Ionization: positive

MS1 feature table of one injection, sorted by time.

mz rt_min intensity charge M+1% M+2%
466.415 16.63 1.1e2 - - -
335.273 16.63 1.1e2 - - -
463.384 16.63 1.0e2 - - -
380.316 16.63 8.3e1 - - -
474.385 16.63 6.5e1 - - -
462.391 16.63 6.5e1 - - -
531.372 16.63 5.7e1 - - -
354.287 16.63 5.2e1 - - -
471.346 16.63 4.7e1 - - -
689.641 16.63 4.6e1 - - -
695.551 16.63 4.5e1 - - -
625.630 16.63 4.4e1 - - -
336.285 16.63 4.4e1 - - -
582.577 16.63 1.4e2 - - -
447.338 16.63 9.9e1 - - -
596.484 16.63 7.9e1 - - -
397.325 16.63 7.6e1 - - -
488.392 16.63 7.0e1 - - -
692.676 16.63 5.6e1 - - -
609.485 16.63 5.5e1 - - -
716.520 16.63 4.5e1 - - -
832.603 16.63 4.0e1 - - -
682.590 16.64 7.7e1 - - -
497.467 16.64 6.1e1 - - -
407.332 16.64 4.5e1 - - -
389.278 16.64 4.3e1 - - -
353.289 16.64 3.8e1 - - -
195.119 16.64 3.6e1 - - -
563.497 16.65 1.2e2 - - -
642.565 16.65 1.2e2 - - -
466.409 16.65 1.1e2 - - -
261.146 16.65 9.8e1 - - -
527.422 16.65 9.7e1 - - -
558.482 16.65 9.0e1 - - -
422.344 16.65 9.0e1 - - -
516.429 16.65 7.7e1 - - -
668.585 16.65 7.1e1 - - -
419.341 16.65 7.0e1 - - -
790.571 16.65 5.6e1 - - -
675.629 16.65 5.1e1 - - -
593.555 16.66 1.2e2 - - -
436.369 16.66 1.2e2 - - -
531.408 16.66 1.1e2 - - -
607.576 16.66 1.0e2 - - -
610.602 16.66 9.7e1 - - -
597.590 16.66 6.2e1 - - -
426.391 16.66 4.5e1 - - -
363.286 16.66 3.8e1 - - -
167.033 16.67 1.4e2 - - -
512.499 16.67 1.1e2 - - -
429.233 16.67 1.0e2 - - -
533.350 16.67 7.4e1 - - -
489.328 16.67 6.9e1 - - -
583.585 16.67 6.3e1 - - -
415.286 16.68 8.3e1 - - -
598.500 16.68 8.3e1 - - -
555.549 16.68 6.1e1 - - -
403.295 16.68 4.7e1 - - -
630.449 16.68 4.7e1 - - -
628.526 16.68 1.3e2 - - -
581.559 16.68 1.2e2 - - -
783.547 16.68 9.0e1 - - -
490.413 16.68 8.0e1 - - -
749.529 16.68 6.3e1 - - -
514.417 16.68 6.2e1 - - -
739.598 16.68 4.9e1 - - -
689.653 16.68 3.9e1 - - -
410.344 16.69 1.2e2 - - -
664.634 16.69 1.0e2 - - -
380.312 16.69 8.1e1 - - -
489.403 16.69 7.5e1 - - -
502.407 16.69 7.5e1 - - -
672.625 16.69 6.8e1 - - -
680.673 16.69 5.4e1 - - -
570.576 16.69 5.3e1 - - -
747.547 16.69 5.0e1 - - -
405.308 16.69 4.9e1 - - -
433.335 16.69 4.8e1 - - -
527.516 16.69 4.4e1 - - -
679.670 16.69 4.3e1 - - -
497.373 16.69 4.1e1 - - -
795.525 16.69 4.1e1 - - -
834.601 16.69 3.6e1 - - -
619.562 16.70 1.3e2 - - -
657.530 16.70 1.1e2 - - -
567.539 16.70 1.1e2 - - -
495.440 16.70 1.1e2 - - -
487.368 16.70 1.0e2 - - -
575.503 16.70 9.5e1 - - -
460.364 16.70 7.7e1 - - -
474.377 16.70 5.7e1 - - -
355.288 16.70 4.8e1 - - -
368.304 16.70 4.6e1 - - -
768.665 16.70 4.2e1 - - -
382.327 16.70 3.7e1 - - -
654.578 16.71 9.5e1 - - -
559.468 16.71 9.4e1 - - -
519.435 16.71 9.3e1 - - -
273.161 16.71 8.7e1 - - -
688.640 16.71 7.0e1 - - -
540.417 16.71 5.9e1 - - -
402.285 16.71 5.5e1 - - -
421.342 16.71 5.5e1 - - -
688.497 16.71 4.6e1 - - -
540.523 16.72 1.3e2 - - -
557.443 16.72 1.1e2 - - -
437.363 16.72 1.0e2 - - -
559.457 16.72 9.3e1 - - -
511.483 16.72 9.0e1 - - -
422.349 16.72 8.2e1 - - -
699.561 16.72 8.1e1 - - -
501.392 16.72 7.8e1 - - -
381.311 16.72 7.7e1 - - -
408.347 16.72 6.4e1 - - -
788.576 16.72 6.1e1 - - -
713.593 16.72 4.6e1 - - -
636.614 16.73 1.4e2 1 46 -
591.543 16.73 1.3e2 - - -
551.505 16.73 1.3e2 - - -
660.612 16.73 1.1e2 - - -
617.561 16.73 7.2e1 - - -
102.091 16.73 5.7e1 - - -
409.342 16.73 3.9e1 - - -
577.521 16.74 1.3e2 - - -
459.336 16.74 1.2e2 - - -
584.489 16.74 1.1e2 - - -
668.565 16.74 7.8e1 - - -
569.564 16.74 7.4e1 - - -
453.400 16.74 6.2e1 - - -
385.290 16.74 4.1e1 - - -
441.351 16.74 1.3e2 - - -
642.560 16.74 1.2e2 - - -
551.513 16.74 1.1e2 - - -
547.472 16.74 1.1e2 - - -
626.521 16.74 1.1e2 - - -
609.596 16.74 9.3e1 - - -
678.649 16.74 8.0e1 - - -
541.428 16.74 6.3e1 - - -
419.334 16.74 4.7e1 - - -
556.565 16.74 4.5e1 - - -
700.547 16.75 1.3e2 1 64 -
624.602 16.75 1.2e2 - - -
475.377 16.75 9.2e1 - - -
585.482 16.75 8.7e1 - - -
682.592 16.75 8.2e1 - - -
462.385 16.75 7.4e1 - - -
686.633 16.75 6.2e1 - - -
448.374 16.75 6.1e1 - - -
514.411 16.75 5.4e1 - - -
471.355 16.75 5.0e1 - - -
735.595 16.75 4.0e1 - - -
612.619 16.75 3.9e1 - - -
603.524 16.76 1.2e2 - - -
493.433 16.76 9.8e1 - - -
467.406 16.76 9.0e1 - - -
217.102 16.76 7.5e1 - - -
751.507 16.76 5.4e1 - - -
215.121 16.76 4.9e1 - - -
500.499 16.76 4.0e1 - - -
700.649 16.76 3.9e1 - - -
581.551 16.77 1.4e2 - - -
593.549 16.77 1.3e2 - - -
542.429 16.77 1.2e2 - - -
539.512 16.77 1.1e2 - - -
670.571 16.77 1.1e2 - - -
335.269 16.77 1.1e2 - - -
516.429 16.77 8.9e1 - - -
583.585 16.77 7.3e1 - - -
597.481 16.77 6.9e1 - - -
655.557 16.77 6.9e1 - - -
408.349 16.77 6.2e1 - - -
500.398 16.77 5.4e1 - - -
754.646 16.77 5.3e1 - - -
513.496 16.77 4.9e1 - - -
395.321 16.77 4.6e1 - - -
416.296 16.77 3.8e1 - - -
676.638 16.78 1.1e2 - - -
491.412 16.78 1.0e2 - - -
451.376 16.78 1.0e2 - - -
543.433 16.78 1.0e2 - - -
589.531 16.78 7.7e1 - - -
484.475 16.78 6.4e1 - - -
702.649 16.78 5.9e1 - - -
434.354 16.78 5.0e1 - - -
467.353 16.78 4.8e1 - - -
786.596 16.78 4.3e1 - - -
742.673 16.78 3.8e1 - - -
389.273 16.78 3.7e1 - - -
635.409 16.78 3.7e1 - - -
565.526 16.79 1.4e2 - - -
480.423 16.79 1.3e2 - - -
479.414 16.79 1.0e2 - - -
451.383 16.79 9.6e1 - - -
511.485 16.79 7.5e1 - - -
422.356 16.79 7.5e1 - - -
411.354 16.79 7.1e1 - - -
788.585 16.79 6.1e1 - - -
571.453 16.79 1.4e2 - - -
490.413 16.79 1.0e2 - - -
621.585 16.79 9.9e1 - - -
585.472 16.79 9.0e1 - - -
744.557 16.79 8.6e1 - - -
671.549 16.79 7.7e1 - - -
513.400 16.80 8.9e1 - - -
544.462 16.80 8.8e1 - - -
690.643 16.80 8.6e1 - - -
714.561 16.80 7.9e1 - - -
583.453 16.80 6.8e1 - - -
721.615 16.80 5.6e1 - - -
403.285 16.80 5.4e1 - - -
102.092 16.80 4.6e1 - - -
427.380 16.80 4.5e1 - - -
732.694 16.80 3.6e1 - - -
492.433 16.81 1.4e2 - - -
546.471 16.81 1.3e2 - - -
393.303 16.81 1.2e2 - - -
850.226 16.81 1.0e2 1 83 81
394.332 16.81 1.0e2 - - -
436.365 16.81 9.6e1 - - -
530.439 16.81 9.3e1 - - -
465.392 16.81 9.0e1 - - -
443.325 16.81 8.8e1 - - -
641.533 16.81 8.6e1 - - -
429.306 16.81 6.6e1 - - -
397.330 16.81 6.3e1 - - -
377.290 16.81 5.9e1 - - -
349.287 16.81 4.2e1 - - -
864.227 16.81 4.2e1 - - -
531.424 16.82 1.2e2 - - -
613.497 16.82 1.1e2 - - -
425.366 16.82 8.0e1 - - -
368.297 16.82 6.0e1 - - -
673.509 16.82 4.6e1 - - -
542.542 16.82 4.6e1 - - -
352.292 16.82 4.3e1 - - -
229.138 16.82 4.1e1 - - -
613.163 16.82 3.9e1 - - -
567.534 16.83 1.1e2 - - -
559.455 16.83 1.1e2 - - -
635.601 16.83 8.5e1 - - -
514.509 16.83 3.9e1 - - -
679.654 16.83 3.7e1 - - -
424.358 16.84 1.3e2 - - -
563.509 16.84 1.2e2 - - -
654.576 16.84 9.7e1 - - -
517.424 16.84 8.5e1 - - -
439.380 16.84 8.4e1 - - -
419.321 16.84 6.2e1 - - -
644.469 16.84 6.0e1 - - -
725.576 16.84 5.5e1 - - -
714.650 16.84 4.8e1 - - -
700.542 16.85 1.2e2 - - -
601.511 16.85 1.0e2 - - -
599.503 16.85 9.5e1 - - -
448.360 16.85 7.0e1 - - -
790.577 16.85 6.0e1 - - -
539.407 16.85 5.6e1 - - -
489.318 16.85 5.6e1 - - -
729.555 16.85 4.9e1 - - -
322.285 16.85 4.3e1 - - -
684.566 16.85 1.3e2 - - -
507.442 16.85 1.2e2 - - -
567.543 16.85 1.2e2 - - -
521.464 16.85 1.2e2 - - -
553.528 16.85 1.1e2 - - -
499.381 16.85 9.8e1 - - -
392.285 16.85 9.7e1 - - -
627.514 16.85 9.5e1 - - -
516.422 16.85 9.0e1 - - -
700.652 16.85 6.1e1 - - -
406.330 16.85 4.7e1 - - -
472.367 16.85 4.4e1 - - -
542.421 16.86 1.4e2 - - -
672.576 16.86 1.3e2 - - -
519.442 16.86 1.1e2 - - -
543.427 16.86 1.1e2 - - -
367.299 16.86 6.4e1 - - -
663.448 16.86 6.2e1 - - -
704.519 16.86 6.2e1 - - -
519.125 16.86 5.1e1 - - -
355.282 16.86 4.9e1 - - -
420.348 16.86 4.6e1 - - -
751.481 16.86 4.3e1 - - -
730.696 16.86 4.1e1 - - -
551.503 16.87 1.4e2 - - -
549.486 16.87 1.3e2 - - -
545.456 16.87 1.0e2 - - -
550.160 16.87 6.8e1 - - -
405.305 16.87 6.3e1 - - -
713.599 16.87 6.1e1 - - -
354.283 16.87 6.1e1 - - -
500.393 16.87 6.0e1 - - -
541.122 16.87 5.6e1 - - -
402.283 16.87 5.3e1 - - -
433.345 16.87 4.9e1 - - -
417.303 16.87 4.8e1 - - -
412.376 16.87 4.7e1 - - -
760.543 16.87 4.4e1 - - -
215.123 16.87 4.1e1 - - -
540.529 16.88 1.3e2 - - -
557.443 16.88 1.1e2 - - -
584.482 16.88 1.1e2 - - -
495.439 16.88 1.1e2 - - -
505.420 16.88 1.1e2 - - -
657.531 16.88 1.0e2 - - -
467.414 16.88 8.9e1 - - -
658.602 16.88 8.9e1 - - -
587.508 16.88 7.9e1 - - -
569.562 16.88 6.6e1 - - -
675.622 16.88 5.9e1 - - -
395.323 16.88 5.3e1 - - -
385.283 16.88 4.3e1 - - -
561.477 16.89 1.2e2 - - -
543.433 16.89 1.1e2 - - -
527.413 16.89 1.1e2 - - -
701.571 16.89 9.4e1 - - -
690.655 16.89 8.2e1 - - -
617.466 16.89 8.0e1 - - -
707.470 16.89 7.1e1 - - -
747.546 16.89 6.0e1 - - -
382.318 16.89 4.5e1 - - -
662.626 16.90 1.3e2 - - -
633.569 16.90 1.1e2 - - -
660.611 16.90 1.1e2 - - -
439.386 16.90 8.5e1 - - -
453.398 16.90 8.2e1 - - -
497.467 16.90 7.3e1 - - -
597.595 16.90 6.4e1 - - -
527.523 16.90 5.9e1 - - -
556.562 16.90 5.8e1 - - -
772.571 16.90 4.4e1 - - -
591.538 16.90 1.4e2 - - -
571.449 16.90 1.3e2 - - -
532.456 16.90 1.3e2 - - -
664.641 16.90 1.0e2 - - -
624.616 16.90 9.9e1 - - -
459.329 16.90 8.6e1 - - -
403.291 16.90 6.0e1 - - -
723.585 16.90 5.7e1 - - -
434.362 16.90 4.4e1 - - -
523.481 16.91 1.4e2 - - -
595.568 16.91 1.2e2 - - -
531.433 16.91 1.1e2 - - -
495.447 16.91 1.0e2 - - -
674.631 16.91 1.0e2 - - -
415.289 16.91 9.4e1 - - -
692.662 16.91 8.3e1 - - -
501.390 16.91 8.3e1 - - -
471.355 16.91 6.0e1 - - -
368.298 16.91 5.4e1 - - -
402.291 16.91 5.2e1 - - -
541.539 16.91 4.6e1 - - -
358.255 16.91 3.9e1 - - -
621.411 16.91 3.8e1 - - -
468.372 16.92 1.1e2 - - -
487.370 16.92 1.1e2 - - -
600.528 16.92 1.0e2 - - -
489.398 16.92 9.8e1 - - -
478.426 16.92 9.8e1 - - -
411.347 16.92 7.7e1 - - -
652.640 16.92 7.2e1 - - -
555.552 16.92 6.2e1 - - -
644.475 16.92 5.7e1 - - -
419.324 16.92 5.6e1 - - -
484.476 16.92 5.5e1 - - -
354.277 16.92 5.1e1 - - -
584.594 16.92 3.9e1 - - -
640.549 16.93 1.1e2 - - -
507.436 16.93 9.9e1 - - -
654.551 16.93 9.4e1 - - -
394.326 16.93 7.9e1 - - -
610.484 16.93 6.8e1 - - -
706.667 16.93 6.0e1 - - -
702.657 16.93 5.1e1 - - -
748.534 16.93 3.7e1 - - -
450.385 16.94 9.6e1 - - -
789.436 16.94 9.5e1 - - -
672.614 16.94 7.9e1 - - -
448.368 16.94 7.2e1 - - -
611.165 16.94 7.0e1 - - -
663.628 16.94 6.7e1 - - -
377.295 16.94 5.4e1 - - -
665.646 16.94 5.1e1 - - -
434.352 16.94 5.0e1 - - -
686.511 16.94 4.6e1 - - -
369.311 16.94 4.3e1 - - -
769.461 16.95 1.2e2 - - -
544.465 16.95 1.0e2 - - -
643.549 16.95 1.0e2 - - -
659.509 16.95 9.7e1 - - -
617.558 16.95 8.9e1 - - -
443.321 16.95 7.5e1 - - -
352.298 16.95 5.1e1 - - -
514.524 16.95 3.7e1 - - -
585.463 16.96 1.2e2 - - -
702.511 16.96 1.2e2 - - -
502.415 16.96 8.9e1 - - -
583.577 16.96 7.9e1 - - -
663.432 16.96 5.8e1 - - -
757.613 16.96 3.7e1 - - -
